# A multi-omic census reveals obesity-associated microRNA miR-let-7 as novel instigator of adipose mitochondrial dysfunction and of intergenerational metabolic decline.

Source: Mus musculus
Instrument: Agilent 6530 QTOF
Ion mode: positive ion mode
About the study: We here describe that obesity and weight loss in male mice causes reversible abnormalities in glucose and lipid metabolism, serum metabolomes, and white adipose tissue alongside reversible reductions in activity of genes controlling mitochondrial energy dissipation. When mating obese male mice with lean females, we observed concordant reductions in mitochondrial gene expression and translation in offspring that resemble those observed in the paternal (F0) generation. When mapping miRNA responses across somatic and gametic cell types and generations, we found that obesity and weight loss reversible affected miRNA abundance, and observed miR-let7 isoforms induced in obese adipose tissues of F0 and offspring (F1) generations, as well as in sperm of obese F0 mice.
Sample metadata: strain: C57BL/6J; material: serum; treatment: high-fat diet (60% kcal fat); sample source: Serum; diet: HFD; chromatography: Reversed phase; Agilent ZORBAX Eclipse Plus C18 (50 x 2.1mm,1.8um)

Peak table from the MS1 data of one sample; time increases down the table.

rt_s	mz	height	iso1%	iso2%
52	520.831	2.2e3	-	-
52	740.922	1.1e3	-	-
53	142.947	2.5e3	-	-
53	422.882	2.9e3	-	-
53	552.790	9.4e2	-	-
54	342.868	3.3e3	-	-
54	274.882	3.1e3	-	-
54	344.865	2.7e3	-	-
54	412.853	2.6e3	-	-
54	470.815	2.6e3	-	-
54	234.896	2.5e3	-	-
54	468.813	2.5e3	-	-
54	276.879	2.4e3	-	-
54	148.935	2.4e3	-	-
54	200.041	2.1e3	-	-
54	150.933	9.7e2	-	-
54	264.853	3.2e3	-	-
54	400.826	3.0e3	-	-
54	402.823	2.8e3	-	-
54	222.874	2.3e3	-	-
54	334.836	2.2e3	-	-
54	460.784	2.2e3	-	-
54	390.800	1.9e3	-	-
54	518.741	1.6e3	-	-
54	586.727	1.4e3	-	-
54	458.785	1.4e3	-	-
54	526.774	1.4e3	-	-
54	462.781	9.1e2	-	-
54	520.742	8.1e2	-	-
54	410.766	6.9e2	-	-
54	392.795	2.5e3	-	-
54	266.850	2.3e3	-	-
54	450.754	1.9e3	-	-
54	508.713	1.7e3	-	-
54	235.056	1.5e3	-	-
54	452.751	1.3e3	-	-
54	322.811	1.3e3	-	-
54	112.896	1.3e3	-	-
54	510.709	1.2e3	-	-
54	394.794	1.1e3	-	-
54	516.743	1.1e3	-	-
54	326.807	9.9e2	-	-
54	760.606	9.8e2	-	-
54	568.669	9.3e2	-	-
54	752.575	7.2e2	-	-
54	506.716	6.8e2	-	-
54	820.559	6.7e2	-	-
55	382.766	1.6e3	-	-
55	500.680	9.8e2	-	-
55	578.702	9.1e2	-	-
55	340.788	8.4e2	-	-
55	694.614	7.6e2	-	-
55	512.704	7.9e2	-	-
55	211.142	3.2e3	-	-
55	348.081	2.3e3	-	-
55	189.160	2.0e3	-	-
55	140.903	1.9e3	-	-
55	213.074	1.2e3	-	-
55	380.775	7.4e2	-	-
56	134.020	9.9e2	-	-
56	210.886	9.5e2	-	-
56	113.021	4.0e3	-	-
56	207.015	1.1e3	-	-
56	138.906	2.8e3	-	-
56	98.919	2.7e3	-	-
56	164.029	1.6e3	-	-
56	366.917	7.0e2	-	-
57	256.822	4.1e3	-	-
57	169.986	4.1e3	-	-
57	198.862	3.9e3	-	-
57	494.842	3.8e3	-	-
57	376.930	3.7e3	-	-
57	432.694	2.0e3	-	-
57	151.049	2.0e3	-	-
57	258.820	2.0e3	-	-
57	88.076	1.8e3	-	-
57	200.859	1.6e3	-	-
57	548.613	1.6e3	-	-
57	490.652	1.6e3	-	-
57	227.945	1.3e3	-	-
57	498.836	1.2e3	-	-
57	846.585	1.2e3	-	-
57	488.655	1.2e3	-	-
57	376.736	1.1e3	-	-
57	84.046	1.1e3	-	-
57	60.081	1.1e3	-	-
57	428.700	1.1e3	-	-
57	388.715	1.1e3	-	-
57	434.690	1.1e3	-	-
57	610.758	1.1e3	-	-
57	343.864	1.0e3	-	-
57	608.566	9.3e2	-	-
57	786.634	9.1e2	-	-
57	265.116	9.1e2	-	-
57	782.439	8.6e2	-	-
57	185.958	8.5e2	-	-
57	842.591	8.4e2	-	-
57	904.542	8.3e2	-	-
57	848.589	7.8e2	-	-
57	780.448	7.7e2	-	-
57	566.580	7.1e2	-	-
57	862.558	6.9e2	-	-
57	274.791	6.9e2	-	-
57	450.669	6.8e2	-	-
57	788.635	6.8e2	-	-
57	920.527	6.8e2	-	-
57	800.422	6.7e2	-	-
57	492.844	2.8e3	-	-
57	496.839	2.7e3	-	-
57	177.134	2.7e3	-	-
57	314.780	2.0e3	-	-
57	102.056	1.7e3	-	-
57	74.060	1.3e3	-	-
57	178.060	1.2e3	-	-
57	612.755	1.0e3	-	-
57	285.903	1.0e3	-	-
57	330.754	1.0e3	-	-
57	390.710	9.9e2	-	-
57	506.629	9.6e2	-	-
57	492.652	9.2e2	-	-
57	606.569	8.5e2	-	-
57	848.572	8.2e2	-	-
57	550.610	8.0e2	-	-
57	552.802	8.0e2	-	-
57	287.902	7.8e2	-	-
57	392.906	7.4e2	-	-
57	85.029	3.1e3	-	-
57	127.039	3.0e3	-	-
57	263.013	3.0e3	-	-
57	214.058	2.2e3	-	-
57	97.028	2.2e3	-	-
57	152.030	2.0e3	-	-
57	186.073	1.4e3	-	-
57	214.837	1.2e3	-	-
57	69.034	9.3e2	-	-
57	408.008	8.9e2	-	-
57	670.716	8.7e2	-	-
57	403.819	7.1e2	-	-
57	499.026	6.8e2	-	-
58	137.070	3.3e3	-	-
58	163.065	1.6e3	-	-
58	860.573	8.4e2	-	-
58	554.800	7.6e2	-	-
58	292.199	3.7e3	-	-
58	372.739	2.5e3	-	-
58	126.023	1.4e3	-	-
58	510.818	9.7e2	-	-
58	350.049	8.1e2	-	-
58	386.714	6.8e2	-	-
58	193.155	3.6e3	-	-
58	323.006	2.0e3	-	-
58	374.735	1.9e3	-	-
58	185.095	1.4e3	-	-
58	668.717	9.4e2	-	-
58	512.810	8.5e2	-	-
59	157.096	1.6e3	-	-
59	125.020	1.2e3	-	-
59	316.113	1.1e3	-	-
59	446.670	1.0e3	-	-
59	546.614	7.6e2	-	-
59	449.078	2.8e3	18	-
59	263.079	1.5e3	-	-
59	334.941	8.2e2	-	-
59	786.630	7.6e2	-	-
59	564.584	7.3e2	-	-
59	83.022	3.7e3	-	-
59	493.040	1.6e3	-	-
59	380.927	1.5e3	-	-
59	515.021	1.3e3	-	-
59	253.132	1.2e3	-	-
59	301.172	1.1e3	-	-
59	96.078	7.2e2	-	-
59	572.977	6.9e2	-	-
60	276.120	2.5e3	-	-
60	320.228	2.1e3	-	-
60	200.068	1.9e3	-	-
60	471.061	1.8e3	-	-
60	330.750	9.6e2	-	-
60	238.990	8.7e2	-	-
60	298.100	1.4e3	-	-
60	158.041	1.3e3	-	-
60	315.168	1.3e3	-	-
60	172.030	9.9e2	-	-
60	334.122	8.2e2	-	-
60	119.090	4.1e3	-	-
60	104.070	3.9e3	-	-
60	285.128	1.6e3	-	-
60	160.033	1.2e3	-	-
60	365.104	8.5e2	-	-
60	212.018	8.2e2	-	-
60	151.046	8.2e2	-	-
60	293.200	6.7e2	-	-
61	90.055	2.5e3	-	-
61	58.066	1.9e3	-	-
61	160.038	8.7e2	-	-
61	295.158	8.6e2	-	-
61	171.034	8.2e2	-	-
61	235.166	7.9e2	-	-
61	554.789	7.0e2	-	-
61	181.025	1.5e3	-	-
